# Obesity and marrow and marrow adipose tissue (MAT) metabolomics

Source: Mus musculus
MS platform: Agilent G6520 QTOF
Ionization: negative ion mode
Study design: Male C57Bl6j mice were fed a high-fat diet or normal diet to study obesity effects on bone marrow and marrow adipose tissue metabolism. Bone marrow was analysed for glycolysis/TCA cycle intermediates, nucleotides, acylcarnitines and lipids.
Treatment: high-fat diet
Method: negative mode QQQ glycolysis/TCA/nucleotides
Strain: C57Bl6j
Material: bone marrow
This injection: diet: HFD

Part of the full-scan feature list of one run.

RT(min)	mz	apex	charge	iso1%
6.88	1120.201	1.4e3	-	-
6.88	1124.864	1.3e3	-	-
6.88	859.486	1.1e3	-	-
6.89	1092.213	1.6e3	-	-
6.89	1062.237	1.3e3	-	-
6.89	522.285	1.3e3	-	-
6.89	1054.249	1.3e3	-	-
6.89	1116.565	1.2e3	-	-
6.89	937.329	1.1e3	-	-
6.91	1117.235	3.2e3	-	-
6.91	274.793	2.2e3	-	-
6.91	588.574	1.6e3	-	-
6.91	1066.901	1.4e3	-	-
6.93	498.641	5.1e3	-	-
6.93	674.515	5.0e3	-	-
6.93	998.285	3.5e3	-	-
6.93	1174.164	2.0e3	-	-
6.93	944.321	1.9e3	-	-
6.93	390.711	1.7e3	-	-
6.93	1083.226	1.4e3	-	-
6.93	1085.553	1.2e3	-	-
6.93	709.483	1.2e3	-	-
6.93	1172.177	1.2e3	-	-
6.94	1086.222	5.0e3	1	71
6.94	856.381	4.9e3	-	-
6.94	388.714	4.3e3	-	-
6.94	822.409	4.1e3	-	-
6.94	884.365	4.0e3	-	-
6.94	966.307	3.7e3	1	56
6.94	1057.247	3.6e3	1	99
6.94	732.474	3.0e3	-	-
6.94	1118.200	2.6e3	-	-
6.94	916.338	2.3e3	-	-
6.94	915.341	2.3e3	-	-
6.94	1149.176	2.1e3	1	98
6.94	762.453	1.9e3	-	-
6.94	828.401	1.8e3	1	58
6.94	1087.552	1.7e3	-	-
6.94	706.491	1.6e3	-	-
6.94	614.559	1.5e3	-	-
6.94	708.488	1.5e3	-	-
6.94	684.499	1.5e3	-	-
6.94	878.372	1.1e3	-	-
6.96	882.367	5.1e3	-	-
6.96	971.303	4.4e3	-	-
6.96	763.453	3.6e3	-	-
6.96	1143.185	2.7e3	-	-
6.96	1106.216	1.7e3	-	-
6.96	820.414	1.6e3	-	-
6.96	1091.218	1.6e3	-	-
6.96	1066.238	1.4e3	-	-
6.96	623.545	1.2e3	-	-
6.98	1000.282	4.4e3	-	-
6.98	1115.220	3.1e3	-	-
6.98	909.348	2.9e3	-	-
6.98	617.555	2.8e3	-	-
6.98	1056.245	2.7e3	-	-
6.98	742.460	1.5e3	-	-
6.98	1112.205	1.4e3	-	-
6.98	1068.895	1.4e3	-	-
6.99	650.529	5.1e3	1	66
6.99	942.322	3.9e3	1	72
6.99	1029.262	3.8e3	-	-
6.99	885.361	2.9e3	-	-
6.99	1055.251	2.1e3	-	-
6.99	1068.235	1.6e3	-	-
6.99	809.970	1.4e3	-	-
7.01	679.508	5.0e3	-	-
7.01	881.368	4.4e3	-	-
7.01	566.585	4.2e3	-	-
7.01	880.369	3.3e3	-	-
7.01	1084.224	3.1e3	1	92
7.01	624.544	3.0e3	-	-
7.01	827.404	2.6e3	-	-
7.01	591.571	2.3e3	-	-
7.01	733.474	2.1e3	-	-
7.01	791.438	2.1e3	-	-
7.01	592.570	1.9e3	-	-
7.01	1126.198	1.5e3	-	-
7.03	999.286	4.3e3	-	-
7.03	974.296	3.8e3	-	-
7.03	1090.217	3.5e3	-	-
7.03	939.330	3.4e3	-	-
7.03	589.574	2.8e3	-	-
7.03	1060.241	2.8e3	1	71
7.03	938.329	2.3e3	-	-
7.03	645.536	1.7e3	-	-
7.03	788.437	1.5e3	-	-
7.03	1125.530	1.4e3	-	-
7.03	626.541	1.3e3	-	-
7.03	964.311	1.2e3	-	-
7.03	1022.271	1.2e3	-	-
7.03	1108.205	1.2e3	-	-
7.03	593.566	1.1e3	-	-
7.04	941.327	4.1e3	-	-
7.04	1145.181	4.0e3	-	-
7.04	940.326	4.0e3	-	-
7.04	382.723	3.9e3	-	-
7.04	1148.177	3.8e3	-	-
7.04	740.463	3.7e3	-	-
